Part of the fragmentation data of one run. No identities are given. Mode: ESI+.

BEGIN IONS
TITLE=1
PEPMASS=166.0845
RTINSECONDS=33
103.0525 10
120.0792 100
121.0807 10
131.0440 4
166.0844 32
END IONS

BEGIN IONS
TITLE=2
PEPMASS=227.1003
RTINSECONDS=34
81.0445 9
83.0464 8
84.0434 34
112.0741 6
120.0790 13
126.0482 8
128.0732 6
128.9425 10
129.1024 15
130.0685 8
138.0674 8
150.0544 8
158.0201 7
159.0026 9
163.9357 9
170.0651 7
181.0974 50
181.9486 7
182.0211 9
182.1004 7
183.1000 15
184.0401 10
204.8998 8
209.0476 7
209.0911 100
209.1321 8
210.0925 23
227.1002 12
END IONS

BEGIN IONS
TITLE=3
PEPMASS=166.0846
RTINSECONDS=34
84.9579 12
103.0498 4
120.0793 100
121.0826 12
149.0539 4
166.0818 26
END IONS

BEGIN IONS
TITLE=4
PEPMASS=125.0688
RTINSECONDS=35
84.9553 7
94.0267 7
108.0451 8
125.0692 100
END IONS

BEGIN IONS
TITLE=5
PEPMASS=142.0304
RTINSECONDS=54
89.0332 6
97.0205 4
97.9671 5
100.0185 19
101.0169 32
113.0349 5
113.9744 6
115.9397 6
116.9356 6
117.0660 6
124.0212 8
124.0467 6
131.9734 6
138.0228 7
142.0300 100
END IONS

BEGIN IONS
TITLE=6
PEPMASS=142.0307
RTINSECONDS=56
90.9439 3
97.9720 4
99.0129 12
99.9967 3
100.0204 7
100.1067 4
101.0150 20
104.0599 6
107.9517 3
112.9533 3
114.9651 3
115.0587 3
115.9386 3
117.9583 5
118.0638 4
124.0234 4
124.0662 2
125.0259 5
127.0070 3
127.0293 4
129.0202 4
133.9498 5
139.0243 4
142.0303 100
END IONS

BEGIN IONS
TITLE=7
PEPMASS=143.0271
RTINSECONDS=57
91.0251 10
98.9887 15
99.0128 7
99.0432 6
100.0096 9
101.0148 35
113.9639 16
115.0508 9
116.0279 10
122.0158 10
123.0130 6
125.1016 9
128.9382 7
129.9373 5
143.0291 100
END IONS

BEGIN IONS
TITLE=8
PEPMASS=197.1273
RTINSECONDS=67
84.0408 9
87.0851 11
98.0582 17
100.0144 13
123.0845 9
128.0883 13
129.0644 13
129.1006 9
131.0453 6
137.0346 6
137.0621 9
138.0689 11
141.0987 19
152.0297 13
153.0697 15
170.1342 10
171.0936 13
183.0001 16
197.1254 100
END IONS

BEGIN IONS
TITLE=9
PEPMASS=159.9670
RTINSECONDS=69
82.0365 5
97.0253 8
100.9388 10
101.0964 4
110.0390 5
112.9540 9
114.9503 8
115.0188 8
115.0584 9
117.9392 7
117.9994 7
118.0586 8
118.9406 11
125.0007 8
127.0101 8
127.9906 8
141.9537 13
143.0135 100
143.1196 4
144.0227 5
144.0775 7
144.1724 6
146.0207 9
146.9286 7
146.9634 8
153.9559 12
157.0248 9
159.9642 15
END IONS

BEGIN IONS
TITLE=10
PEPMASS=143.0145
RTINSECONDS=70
83.0427 14
87.9467 6
90.9475 8
99.9459 8
101.0173 10
101.9981 7
104.9855 8
107.9496 11
128.0103 7
132.0044 8
143.0143 100
END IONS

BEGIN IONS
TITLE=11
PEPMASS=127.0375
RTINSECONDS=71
81.0351 9
84.9546 16
85.9578 7
127.0369 100
END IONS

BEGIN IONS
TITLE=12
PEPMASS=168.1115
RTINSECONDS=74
84.9580 25
86.9564 4
102.9664 3
113.0529 7
113.9650 7
120.0723 4
122.0603 3
124.0027 6
125.9783 4
137.0593 6
138.0662 5
139.1220 11
143.9949 11
147.1129 5
149.1096 4
153.0848 12
162.0058 4
168.1105 100
END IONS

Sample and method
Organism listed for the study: Homo sapiens
Acquired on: maXis
Sample: setting: anaerobic; strain: Propionibacterium acnes HL059PA2; extract: SPE, 100% methanol elution; medium: reinforced clostridial medium; material: culture supernatant; method: C18 reverse phase, positive ESI, maXis Impact HD
Study: HMP cultures full set
Keywords: bacteria, cultures, gut
